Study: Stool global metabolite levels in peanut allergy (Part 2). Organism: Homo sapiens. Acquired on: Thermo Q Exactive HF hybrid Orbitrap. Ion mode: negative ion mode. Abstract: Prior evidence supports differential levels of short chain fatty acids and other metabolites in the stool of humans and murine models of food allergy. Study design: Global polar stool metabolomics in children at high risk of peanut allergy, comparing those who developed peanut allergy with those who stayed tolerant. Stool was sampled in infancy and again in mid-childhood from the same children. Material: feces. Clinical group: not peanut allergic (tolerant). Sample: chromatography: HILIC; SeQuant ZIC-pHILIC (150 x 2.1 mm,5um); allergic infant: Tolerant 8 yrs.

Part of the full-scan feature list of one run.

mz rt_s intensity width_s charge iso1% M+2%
249.0613 434 8.4e4 35 - - -
131.0707 434 8.3e4 8 - - -
173.0563 434 6.8e4 31 - - -
251.1033 434 6.6e4 27 - - -
385.0931 434 5.6e4 19 - - -
190.0716 434 4.9e4 19 - - -
235.0566 434 4.7e4 29 - - -
87.0076 434 4.7e4 60 - - -
249.0980 434 4.7e4 36 - - -
89.0078 435 1.8e5 12 - - -
89.0382 435 1.6e5 16 - - -
415.6759 435 1.3e5 49 - - -
153.0300 435 8.5e4 13 - - -
213.0881 435 8.4e4 9 - - -
158.0451 435 8.0e4 29 - - -
143.0706 435 6.4e4 27 - - -
177.0764 435 6.1e4 9 - - -
107.0493 435 5.3e4 9 - - -
129.0548 435 5.0e4 14 - - -
263.0780 435 4.9e4 11 - - -
142.0867 437 6.3e4 6 - - -
172.0245 437 5.6e4 17 - - -
89.0084 438 1.5e5 25 - - -
227.0670 438 8.7e4 29 - - -
80.0106 438 6.6e4 28 - - -
152.0559 438 5.3e4 14 - - -
159.0292 440 1.3e5 11 - - -
197.0562 440 7.9e4 23 - - -
253.1191 440 7.6e4 21 - - -
151.0598 440 6.5e4 11 - - -
416.1775 440 6.1e4 64 - - -
172.0068 440 5.0e4 13 - - -
251.1148 440 4.4e4 14 - - -
141.0187 442 7.4e4 15 - - -
116.0344 442 6.8e4 9 - - -
146.0453 442 4.5e4 14 - - -
194.9964 443 7.1e4 15 - - -
387.1869 445 1.2e5 28 1 17 -
188.5792 445 7.0e4 22 - - -
129.0550 445 4.5e4 10 - - -
